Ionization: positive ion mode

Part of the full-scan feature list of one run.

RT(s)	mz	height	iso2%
4	159.973	8.1e0	-
4	131.971	3.0e0	-
5	171.145	2.0e0	-
6	145.936	2.0e1	-
6	130.015	4.2e0	-
6	112.962	1.2e1	-
6	163.943	4.1e0	-
7	185.999	4.1e0	-
7	105.969	2.0e0	-
9	130.968	3.3e1	-
9	171.989	4.1e0	-
9	297.092	7.1e0	-
9	111.972	5.1e0	-
12	258.898	1.2e1	-
12	141.003	3.0e0	-
12	186.959	2.6e1	-
12	111.039	4.1e0	-
12	130.005	4.1e0	-
13	145.931	1.9e1	-
13	118.949	5.1e0	-
13	139.026	5.1e0	-
14	145.961	8.8e0	-
14	272.904	2.0e0	-
15	142.965	1.3e1	-
15	107.957	9.0e0	-
16	241.888	8.1e0	-
16	117.941	1.6e1	-
17	118.942	8.1e0	-
17	139.969	1.1e1	-
18	111.030	6.1e0	-
20	128.955	3.5e1	-
20	112.961	1.1e1	-
20	102.020	6.5e0	-
20	102.091	6.1e0	-
22	143.963	2.1e1	-
22	159.968	9.1e0	-
23	118.944	1.0e1	-
23	102.015	6.1e0	-
25	107.954	8.1e0	-
25	101.969	5.1e0	-
25	453.786	5.1e0	-
25	182.969	7.6e0	-
25	126.966	5.1e0	-
26	139.971	1.3e1	-
26	102.015	6.1e0	-
26	101.963	3.0e0	-
27	117.938	1.1e1	-
28	114.970	6.4e0	-
29	112.961	1.3e1	-
29	102.095	7.1e0	-
30	158.006	1.2e1	-
30	142.966	1.2e1	-
30	135.950	8.1e0	-
31	145.930	1.5e1	-
31	130.004	5.1e0	-
32	135.947	9.1e0	-
32	156.969	5.1e0	-
33	139.973	1.5e1	-
33	107.953	7.1e0	-
33	129.953	3.0e0	-
33	155.969	2.0e0	-
35	258.889	1.3e1	-
35	106.990	4.1e0	-
36	186.965	2.6e1	-
36	135.951	9.1e0	-
37	143.957	1.3e1	-
37	146.943	7.1e0	-
37	111.968	3.8e0	-
38	100.932	4.1e0	-
38	145.932	1.1e1	-
38	126.958	2.0e0	-
39	112.953	4.1e0	-
39	101.972	3.0e0	-
42	754.874	8.8e0	-
42	526.913	3.6e1	-
42	443.883	2.8e1	-
42	110.268	2.2e1	-
42	233.936	2.0e1	-
42	483.866	1.9e1	-
42	614.871	1.6e1	-
42	582.893	1.2e1	-
42	157.020	5.7e0	-
43	270.953	3.6e1	-
43	496.914	2.5e1	-
43	481.860	2.4e1	-
43	556.866	2.3e1	-
43	272.954	1.9e1	-
43	354.933	8.1e0	-
43	102.026	8.1e0	-
43	327.906	3.0e1	-
43	152.042	2.9e1	-
43	133.005	2.0e1	-
43	529.866	2.0e1	-
43	328.906	1.7e1	-
44	123.045	3.1e1	-
47	1317.426	3.1e1	-
47	1085.529	3.6e1	-
50	298.998	2.8e1	-
51	285.018	1.2e1	-
52	445.031	1.6e1	-
